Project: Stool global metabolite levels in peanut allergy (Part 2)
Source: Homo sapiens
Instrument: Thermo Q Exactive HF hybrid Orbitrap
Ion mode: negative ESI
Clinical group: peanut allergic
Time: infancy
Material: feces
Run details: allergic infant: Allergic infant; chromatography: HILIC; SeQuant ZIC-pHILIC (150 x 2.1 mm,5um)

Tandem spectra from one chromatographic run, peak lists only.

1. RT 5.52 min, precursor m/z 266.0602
  59.0128 = 88
  60.0161 = 21
  68.9972 = 100
  70.0005 = 61
  71.0127 = 7
  72.9922 = 30
  73.0285 = 83
  74.0318 = 48
  75.0074 = 13
  87.0078 = 96
  88.0111 = 37
  91.0386 = 7
  101.0234 = 52
  102.0269 = 33
  112.9872 = 71
  113.9906 = 52
  129.0186 = 14
  130.0214 = 13
  161.0443 = 19
  162.0489 = 46
  164.0046 = 28
  173.0083 = 7
  174.0116 = 17
  179.0282 = 49
  188.0279 = 28
  206.0394 = 23
  222.1250 = 5
  266.0616 = 55

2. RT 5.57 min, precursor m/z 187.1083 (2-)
  58.0286 = 1
  59.0125 = 2
  73.0281 = 1
  73.0394 = 1
  74.0238 = 12
  87.0072 = 2
  88.0394 = 11
  112.9871 = 4
  115.0863 = 1
  126.0911 = 1
  130.0865 = 5
  143.1183 = 32
  187.1086 = 100

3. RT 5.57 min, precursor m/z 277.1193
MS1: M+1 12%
  59.0126 = 1
  79.9133 = 1
  86.9763 = 1
  106.0413 = 1
  107.0493 = 25
  114.0552 = 31
  134.0605 = 1
  162.0560 = 1
  171.0770 = 16
  233.1298 = 1
  277.1200 = 100

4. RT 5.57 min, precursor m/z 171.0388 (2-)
  79.9564 = 100
  149.0601 = 7
  171.0398 = 11
  175.0757 = 4
  218.1312 = 3
  262.1216 = 9

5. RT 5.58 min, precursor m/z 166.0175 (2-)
  79.9563 = 45
  80.9642 = 2
  107.0444 = 1
  119.0495 = 1
  120.0528 = 10
  121.0649 = 2
  122.0320 = 1
  122.0685 = 14
  166.0175 = 100

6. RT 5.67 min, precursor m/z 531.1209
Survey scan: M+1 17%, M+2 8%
  59.0128 = 12
  68.9972 = 20
  71.0126 = 2
  72.9918 = 4
  73.0284 = 13
  87.0078 = 13
  101.0235 = 10
  112.9872 = 14
  129.0181 = 3
  161.0453 = 7
  173.0083 = 2
  187.0246 = 4
  205.0348 = 5
  265.0571 = 100

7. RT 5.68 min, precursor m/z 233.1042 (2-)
  67.0292 = 11
  81.0448 = 1
  84.0083 = 1
  97.0394 = 3
  120.0809 = 5
  124.0393 = 1
  125.0349 = 13
  133.1947 = 1
  151.0506 = 3
  153.0664 = 44
  165.0665 = 8
  167.0462 = 1
  172.0876 = 1
  189.1132 = 2
  190.0992 = 6
  215.1558 = 1
  220.1799 = 1
  233.1048 = 100

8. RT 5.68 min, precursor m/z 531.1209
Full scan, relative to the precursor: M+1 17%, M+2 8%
  59.0129 = 9
  68.9972 = 21
  72.9917 = 3
  73.0285 = 12
  77.9446 = 2
  83.0761 = 2
  87.0074 = 13
  101.0234 = 10
  112.9871 = 15
  161.0444 = 7
  187.0248 = 2
  205.0349 = 3
  265.0571 = 100

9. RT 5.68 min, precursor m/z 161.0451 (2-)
  59.0129 = 12
  68.9972 = 90
  71.0128 = 5
  73.0286 = 9
  87.0078 = 100
  89.0235 = 6
  91.0392 = 11
  99.0442 = 10
  143.0345 = 3
  154.9075 = 2
  161.0452 = 17

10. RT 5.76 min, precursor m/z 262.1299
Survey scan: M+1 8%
  101.0235 = 15
  130.0866 = 100
  172.0974 = 4
  202.1083 = 8
  226.1074 = 2

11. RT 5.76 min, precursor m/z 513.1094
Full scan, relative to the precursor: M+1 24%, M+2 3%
  58.9390 = 2
  59.0128 = 25
  68.9972 = 12
  71.0125 = 2
  72.9921 = 31
  73.0284 = 17
  75.0079 = 13
  83.0451 = 1
  83.0642 = 1
  87.0077 = 19
  90.9912 = 1
  91.0388 = 2
  101.0236 = 15
  103.0028 = 1
  111.0076 = 1
  112.9872 = 46
  117.0181 = 8
  129.0182 = 2
  147.0296 = 10
  161.0449 = 2
  177.0398 = 1
  187.0248 = 10
  205.0351 = 5
  247.0467 = 4
  265.0565 = 11
  279.0724 = 14
  393.0673 = 2
  513.1110 = 100

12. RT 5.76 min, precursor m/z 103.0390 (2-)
  57.0335 = 73
  72.8002 = 2
  72.8046 = 2
  72.8631 = 2
  76.0090 = 2
  77.2847 = 2
  77.9475 = 3
  79.2683 = 2
  79.3873 = 2
  79.4151 = 3
  79.4202 = 3
  79.4623 = 2
  83.0364 = 3
  83.0663 = 2
  83.0713 = 2
  86.3690 = 3
  86.9748 = 2
  87.0227 = 2
  87.0688 = 2
  91.1659 = 2
  95.4942 = 2
  95.6605 = 3
  95.6675 = 2
  96.2319 = 3
  103.0391 = 100
  114.8561 = 2
  117.5402 = 2
  121.7945 = 2

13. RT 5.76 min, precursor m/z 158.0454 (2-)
  84.0444 = 5
  86.0601 = 57
  112.0395 = 100
  114.0551 = 39
  116.0707 = 4
  155.0075 = 2
  158.0455 = 57

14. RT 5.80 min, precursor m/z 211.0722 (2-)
  138.0548 = 3
  149.0707 = 3
  167.0822 = 81
  211.0725 = 100

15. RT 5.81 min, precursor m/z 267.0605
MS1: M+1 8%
  59.0128 = 65
  61.0170 = 22
  68.9971 = 100
  70.0002 = 14
  71.0013 = 21
  72.9920 = 21
  73.0284 = 84
  74.0315 = 14
  75.0328 = 21
  81.0446 = 14
  87.0078 = 74
  89.0120 = 31
  93.0444 = 13
  101.0236 = 44
  103.0279 = 18
  110.0711 = 15
  112.9872 = 44
  113.9899 = 15
  114.9911 = 39
  129.0183 = 16
  130.0866 = 43
  131.0228 = 12
  161.0450 = 19
  163.0500 = 28
  189.0297 = 19
  207.0401 = 17
  223.1565 = 32
  267.0622 = 37

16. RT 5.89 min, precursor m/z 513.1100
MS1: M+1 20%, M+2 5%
  59.0128 = 30
  68.9971 = 14
  71.0126 = 3
  72.9921 = 38
  73.0285 = 18
  75.0078 = 15
  87.0077 = 25
  91.0388 = 3
  101.0236 = 22
  112.9871 = 58
  117.0182 = 7
  129.0182 = 6
  147.0291 = 19
  161.0457 = 2
  173.0083 = 2
  187.0245 = 11
  205.0356 = 5
  247.0453 = 4
  265.0580 = 10
  279.0728 = 13
  393.0724 = 1
  453.0869 = 1
  513.1108 = 100

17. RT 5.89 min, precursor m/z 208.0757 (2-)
  79.9564 = 100
  163.0762 = 9
  208.0759 = 85
  336.1950 = 38
  337.1994 = 4

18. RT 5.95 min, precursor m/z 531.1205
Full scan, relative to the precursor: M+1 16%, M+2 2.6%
  59.0128 = 15
  68.9971 = 18
  72.9917 = 3
  73.0285 = 11
  87.0078 = 14
  101.0236 = 8
  112.9870 = 12
  161.0445 = 6
  173.0085 = 3
  205.0349 = 5
  265.0571 = 100

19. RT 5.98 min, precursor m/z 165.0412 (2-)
  57.9745 = 2
  59.0128 = 6
  65.9974 = 2
  80.9643 = 5
  84.1323 = 1
  93.0337 = 5
  108.0195 = 17
  119.0494 = 5
  121.0650 = 12
  126.0301 = 7
  132.0317 = 1
  133.1628 = 1
  149.0083 = 1
  155.3181 = 1
  165.0408 = 100

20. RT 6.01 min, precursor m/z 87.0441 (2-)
  58.9367 = 1
  64.0660 = 1
  64.4172 = 1
  67.0544 = 1
  70.5440 = 1
  70.5881 = 1
  70.6984 = 1
  79.6891 = 1
  87.0442 = 100

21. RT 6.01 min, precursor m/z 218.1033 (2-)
  71.0129 = 8
  71.0492 = 12
  88.0395 = 100
  99.0435 = 3
  131.0891 = 3
  146.0817 = 42
  174.0962 = 9
  188.1122 = 16
  218.1023 = 57

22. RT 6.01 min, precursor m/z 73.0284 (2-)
  54.1264 = 1
  58.9348 = 1
  59.0649 = 1
  59.7560 = 1
  67.5772 = 1
  70.4099 = 1
  70.4149 = 1
  70.4203 = 1
  70.4745 = 1
  73.0285 = 100
  76.6663 = 1
  76.6713 = 1
  76.6768 = 1
  76.7225 = 1
  77.9405 = 1
  80.1143 = 1
  80.1195 = 1
  83.8004 = 1
  83.8073 = 1
  87.7541 = 1

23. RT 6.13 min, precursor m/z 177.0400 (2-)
  59.0128 = 30
  71.0127 = 5
  72.9917 = 2
  73.0285 = 26
  75.0074 = 3
  81.0337 = 8
  85.0286 = 26
  87.0442 = 73
  89.0233 = 10
  115.0025 = 2
  115.0392 = 68
  117.0184 = 100
  131.0340 = 7
  133.0497 = 3
  133.0665 = 2
  155.2005 = 2
  177.0399 = 98

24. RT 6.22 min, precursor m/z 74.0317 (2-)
  58.9396 = 1
  64.4206 = 1
  67.7110 = 1
  70.3518 = 1
  70.7031 = 1
  74.0319 = 100
  83.9553 = 1

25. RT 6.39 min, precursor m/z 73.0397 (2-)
  73.0285 = 100

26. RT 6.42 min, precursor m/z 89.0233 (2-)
  64.1871 = 2
  67.1345 = 1
  70.5593 = 1
  70.7029 = 2
  71.0125 = 2
  76.0116 = 2
  76.5527 = 2
  77.9530 = 2
  80.1438 = 2
  89.0234 = 100
  92.0350 = 2
  96.2344 = 3
  100.1910 = 1
  106.8880 = 2
  107.8866 = 2
  107.8945 = 2

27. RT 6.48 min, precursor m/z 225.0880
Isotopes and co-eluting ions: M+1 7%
  82.0288 = 33
  110.0237 = 2
  112.0397 = 4
  114.0551 = 2
  153.0662 = 3
  181.0980 = 84
  181.1364 = 4
  225.0883 = 100

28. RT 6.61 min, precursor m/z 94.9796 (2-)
  76.9691 = 100
  94.9797 = 41

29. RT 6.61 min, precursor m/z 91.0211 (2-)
  59.0124 = 4
  59.9663 = 10
  74.9898 = 100
  75.9608 = 4
  91.0212 = 19
  93.0004 = 74

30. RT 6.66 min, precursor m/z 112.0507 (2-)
  56.0003 = 1
  73.4943 = 1
  73.7041 = 1
  76.7269 = 1
  76.8449 = 1
  77.9481 = 1
  80.2189 = 1
  83.8700 = 1
  83.8804 = 1
  86.3703 = 1
  87.8038 = 1
  89.1379 = 1
  107.8904 = 1
  112.0508 = 100
  129.5676 = 1
  129.7124 = 1

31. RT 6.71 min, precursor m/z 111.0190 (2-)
  58.9343 = 1
  64.4149 = 1
  68.2486 = 1
  73.6816 = 1
  73.7922 = 1
  77.0423 = 1
  77.0474 = 1
  80.3053 = 1
  84.2138 = 1
  85.2184 = 1
  88.1342 = 1
  92.2453 = 1
  96.2233 = 1
  101.1219 = 2
  111.0192 = 100

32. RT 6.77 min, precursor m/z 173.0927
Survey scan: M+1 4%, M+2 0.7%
  58.0286 = 4
  59.0128 = 9
  74.0237 = 19
  111.0438 = 1
  116.0705 = 1
  129.0552 = 2
  129.1025 = 46
  155.0349 = 7
  173.0934 = 100

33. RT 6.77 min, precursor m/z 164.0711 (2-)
  72.0081 = 24
  106.0275 = 8
  121.0505 = 4
  147.0445 = 100
  149.0331 = 3
  164.0706 = 95

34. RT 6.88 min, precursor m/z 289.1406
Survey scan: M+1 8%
  60.9920 = 100
  168.0662 = 27

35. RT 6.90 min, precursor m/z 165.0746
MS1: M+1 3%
  59.0128 = 21
  71.0129 = 5
  72.0081 = 15
  73.0114 = 6
  89.0235 = 11
  91.0391 = 64
  94.0289 = 5
  119.0492 = 3
  121.0651 = 4
  147.0445 = 4
  148.0480 = 83
  165.0750 = 100

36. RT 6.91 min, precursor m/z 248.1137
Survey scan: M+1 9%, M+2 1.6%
  101.0235 = 15
  116.0708 = 100
  158.0816 = 4
  188.0927 = 8

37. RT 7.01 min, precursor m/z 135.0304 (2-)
  65.0135 = 8
  66.0086 = 3
  92.0245 = 67
  133.0149 = 2
  135.0305 = 100

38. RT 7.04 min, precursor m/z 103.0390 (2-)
  59.0128 = 100
  64.4095 = 2
  76.7947 = 2
  83.9618 = 3
  103.0392 = 27

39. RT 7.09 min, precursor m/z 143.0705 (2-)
  95.0490 = 1
  97.0651 = 4
  125.0601 = 3
  141.0550 = 1
  143.0708 = 100

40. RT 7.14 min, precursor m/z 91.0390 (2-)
  58.0046 = 4
  59.0128 = 75
  59.9662 = 11
  71.0129 = 6
  72.9920 = 7
  74.9898 = 100
  75.9608 = 4
  89.0234 = 5
  91.0386 = 4
  93.0004 = 68

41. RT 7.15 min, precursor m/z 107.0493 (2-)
  59.0075 = 1
  63.4326 = 1
  64.4210 = 1
  73.1040 = 1
  76.3008 = 1
  79.5833 = 1
  83.2489 = 1
  83.3716 = 1
  83.3930 = 1
  83.3990 = 1
  91.5047 = 1
  95.5432 = 1
  96.0250 = 1
  100.7824 = 1
  100.8819 = 1
  107.0493 = 100
  121.7958 = 1
  123.0438 = 4

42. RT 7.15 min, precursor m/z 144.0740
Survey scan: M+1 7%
  58.9361 = 1
  84.0875 = 1
  98.0686 = 1
  126.0635 = 2
  133.0848 = 1
  140.0248 = 1
  144.0742 = 100

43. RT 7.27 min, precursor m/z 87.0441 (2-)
  64.4185 = 2
  64.7898 = 2
  70.2239 = 3
  70.2807 = 2
  70.3011 = 3
  70.7013 = 3
  73.2444 = 2
  73.2929 = 3
  73.3048 = 4
  73.3265 = 3
  76.5154 = 4
  76.5233 = 4
  76.5280 = 4
  76.5513 = 3
  76.5577 = 2
  76.7841 = 3
  77.8370 = 2
  79.9642 = 3
  79.9693 = 3
  83.6165 = 2
  83.6422 = 4
  87.0442 = 100
  91.7118 = 2
  92.3013 = 2
  96.2339 = 2
  96.3307 = 3

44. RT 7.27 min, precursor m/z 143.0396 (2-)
  95.0492 = 32
  97.0650 = 92
  125.0601 = 100
  141.0549 = 29

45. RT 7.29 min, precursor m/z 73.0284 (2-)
  54.1324 = 1
  57.8369 = 1
  64.9190 = 1
  64.9805 = 1
  70.5053 = 1
  70.5098 = 1
  70.5149 = 1
  70.5372 = 1
  70.5425 = 1
  70.5479 = 1
  70.5924 = 1
  73.0285 = 100
  76.7818 = 1
  76.7904 = 1
  76.8074 = 1
  76.8123 = 1
  77.9500 = 1
  80.2234 = 1
  80.2302 = 1
  83.9166 = 1
  83.9317 = 1
  83.9644 = 1
  87.8843 = 1

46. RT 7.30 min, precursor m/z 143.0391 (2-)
  95.0493 = 31
  97.0649 = 100
  125.0599 = 100
  141.0553 = 30

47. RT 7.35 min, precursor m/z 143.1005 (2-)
  95.0491 = 19
  97.0650 = 85
  125.0601 = 100
  141.0552 = 28

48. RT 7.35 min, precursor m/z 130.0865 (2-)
  64.4223 = 1
  70.7036 = 1
  76.2746 = 1
  83.4091 = 1
  91.7636 = 1
  95.7411 = 1
  119.9623 = 1
  124.4000 = 1
  130.0866 = 100
  133.2597 = 1

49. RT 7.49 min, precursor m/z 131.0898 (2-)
  62.8280 = 1
  73.6202 = 1
  73.7034 = 1
  80.6914 = 1
  84.0709 = 1
  85.0645 = 1
  86.3546 = 1
  86.3620 = 1
  88.1991 = 1
  92.5221 = 1
  97.0898 = 1
  107.8782 = 1
  131.0901 = 100
  133.2704 = 1
  138.5634 = 1

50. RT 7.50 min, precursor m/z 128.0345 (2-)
  51.8583 = 1
  58.9362 = 1
  59.0253 = 1
  64.4171 = 1
  66.4693 = 1
  67.9029 = 1
  72.8776 = 1
  76.1985 = 1
  77.9431 = 1
  79.7825 = 1
  80.6944 = 1
  82.0283 = 1
  83.1632 = 1
  83.4464 = 1
  83.4521 = 1
  83.4576 = 1
  86.3657 = 1
  91.5936 = 1
  107.8797 = 2
  116.6729 = 1
  118.0392 = 1
  124.8510 = 1
  128.0345 = 100
  130.0719 = 1

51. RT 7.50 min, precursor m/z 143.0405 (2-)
  95.0494 = 27
  97.0649 = 98
  125.0599 = 100
  141.0548 = 33
